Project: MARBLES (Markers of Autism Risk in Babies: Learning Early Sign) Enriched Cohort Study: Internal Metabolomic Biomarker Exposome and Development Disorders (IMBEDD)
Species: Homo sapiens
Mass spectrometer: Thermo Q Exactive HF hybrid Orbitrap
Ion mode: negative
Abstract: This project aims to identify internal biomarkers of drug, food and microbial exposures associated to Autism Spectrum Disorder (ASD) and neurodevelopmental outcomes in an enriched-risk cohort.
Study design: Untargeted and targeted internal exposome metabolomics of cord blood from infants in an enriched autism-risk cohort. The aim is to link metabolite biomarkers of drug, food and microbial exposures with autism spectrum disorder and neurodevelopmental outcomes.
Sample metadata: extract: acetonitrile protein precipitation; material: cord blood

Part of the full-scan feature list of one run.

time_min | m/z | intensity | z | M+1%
0.06 | 112.986 | 1.8e6 | - | -
0.09 | 91.004 | 2.7e6 | - | -
0.13 | 89.025 | 4.8e6 | - | -
0.14 | 91.004 | 2.4e6 | - | -
0.19 | 91.004 | 2.5e6 | 1 | 0
0.21 | 91.004 | 2.4e6 | - | -
0.26 | 91.004 | 2.5e6 | 1 | 0
0.27 | 89.025 | 4.5e6 | - | -
0.29 | 89.025 | 4.9e6 | - | -
0.31 | 96.960 | 3.1e6 | - | -
0.31 | 91.004 | 2.7e6 | - | -
0.32 | 96.960 | 1.4e7 | - | -
0.34 | 89.025 | 5.7e6 | - | -
0.34 | 91.004 | 3.7e6 | - | -
0.34 | 96.960 | 2.0e7 | 1 | 0
0.34 | 112.937 | 1.3e6 | - | -
0.34 | 194.928 | 1.2e6 | - | -
0.34 | 216.910 | 8.4e5 | - | -
0.34 | 164.948 | 8.3e5 | - | -
0.35 | 112.986 | 3.3e6 | - | -
0.35 | 246.075 | 9.1e5 | 2 | 23
0.35 | 89.025 | 6.0e6 | - | -
0.35 | 224.062 | 2.3e6 | 2 | 22
0.36 | 239.086 | 1.7e6 | 2 | 23
0.47 | 351.013 | 9.9e5 | 1 | 11
0.50 | 117.210 | 8.0e5 | - | -
0.50 | 89.024 | 2.5e7 | - | -
0.50 | 117.210 | 1.9e6 | - | -
0.50 | 117.190 | 7.4e5 | - | -
0.51 | 156.023 | 2.1e6 | - | -
0.51 | 117.232 | 1.1e6 | - | -
0.51 | 117.211 | 2.0e6 | - | -
0.51 | 696.775 | 1.4e6 | - | -
0.51 | 117.192 | 1.1e6 | - | -
0.52 | 117.234 | 1.3e6 | - | -
0.52 | 223.054 | 9.7e5 | - | -
0.52 | 89.024 | 6.0e7 | - | -
0.52 | 145.038 | 2.8e6 | - | -
0.52 | 214.596 | 2.0e6 | - | -
0.53 | 164.513 | 3.2e6 | - | -
0.53 | 112.937 | 9.2e5 | - | -
0.53 | 475.076 | 9.0e5 | - | -
0.53 | 260.609 | 8.8e5 | - | -
0.53 | 331.027 | 8.4e5 | - | -
0.53 | 310.057 | 1.2e6 | - | -
0.54 | 375.036 | 9.5e6 | - | -
0.54 | 225.060 | 2.5e6 | - | -
0.54 | 467.087 | 7.5e5 | - | -
0.55 | 330.034 | 1.0e7 | 1 | 15
0.55 | 117.214 | 3.4e6 | - | -
0.55 | 659.070 | 2.5e6 | 1 | 23
0.55 | 643.092 | 2.0e6 | 1 | 41
0.55 | 220.050 | 1.3e6 | - | -
0.55 | 321.042 | 9.5e5 | - | -
0.55 | 545.105 | 9.0e5 | 1 | 29
0.55 | 164.012 | 2.7e7 | 1 | 1
0.55 | 231.052 | 1.9e7 | 2 | 19
0.55 | 156.023 | 2.8e6 | 2 | 11
0.55 | 329.533 | 1.2e6 | - | -
0.55 | 315.057 | 1.2e6 | - | -
0.55 | 183.016 | 1.0e6 | - | -
0.55 | 351.102 | 8.2e5 | - | -
0.55 | 247.094 | 8.0e5 | - | -
0.55 | 146.046 | 4.2e6 | - | -
0.55 | 145.038 | 3.3e6 | - | -
0.55 | 232.050 | 2.0e6 | - | -
0.55 | 287.123 | 1.1e6 | - | -
0.55 | 157.027 | 7.2e5 | - | -
0.55 | 221.586 | 7.2e5 | - | -
0.55 | 640.097 | 7.2e5 | 2 | 46
0.56 | 229.047 | 1.7e6 | - | -
0.56 | 287.612 | 1.4e6 | - | -
0.56 | 376.040 | 1.3e6 | 1 | 29
0.56 | 329.031 | 9.5e7 | - | -
0.56 | 313.053 | 4.2e7 | 1 | 10
0.56 | 231.553 | 4.6e6 | - | -
0.56 | 352.997 | 3.1e6 | 1 | 14
0.56 | 333.024 | 2.0e6 | - | -
0.56 | 584.179 | 2.0e6 | - | -
0.56 | 426.998 | 1.6e6 | - | -
0.56 | 356.993 | 1.2e6 | - | -
0.57 | 232.060 | 4.3e6 | - | -
0.57 | 951.164 | 1.7e6 | 1 | 37
0.57 | 913.216 | 1.5e6 | 1 | 39
0.57 | 216.071 | 1.5e6 | - | -
0.57 | 89.024 | 1.4e8 | - | -
0.57 | 389.051 | 1.1e7 | 1 | 12
0.57 | 307.113 | 2.6e6 | - | -
0.57 | 427.008 | 1.9e6 | - | -
0.57 | 195.051 | 1.2e6 | - | -
0.57 | 697.277 | 1.0e6 | - | -
0.57 | 117.216 | 9.9e5 | - | -
0.57 | 411.021 | 7.9e5 | - | -
0.57 | 166.008 | 7.2e5 | - | -
0.58 | 291.084 | 4.6e8 | 1 | 11
0.58 | 621.123 | 1.2e7 | 1 | 21
0.58 | 583.175 | 8.6e6 | - | -
0.58 | 315.051 | 5.9e6 | 1 | 13
0.58 | 389.061 | 4.7e6 | - | -
0.58 | 605.144 | 3.8e6 | 1 | 35
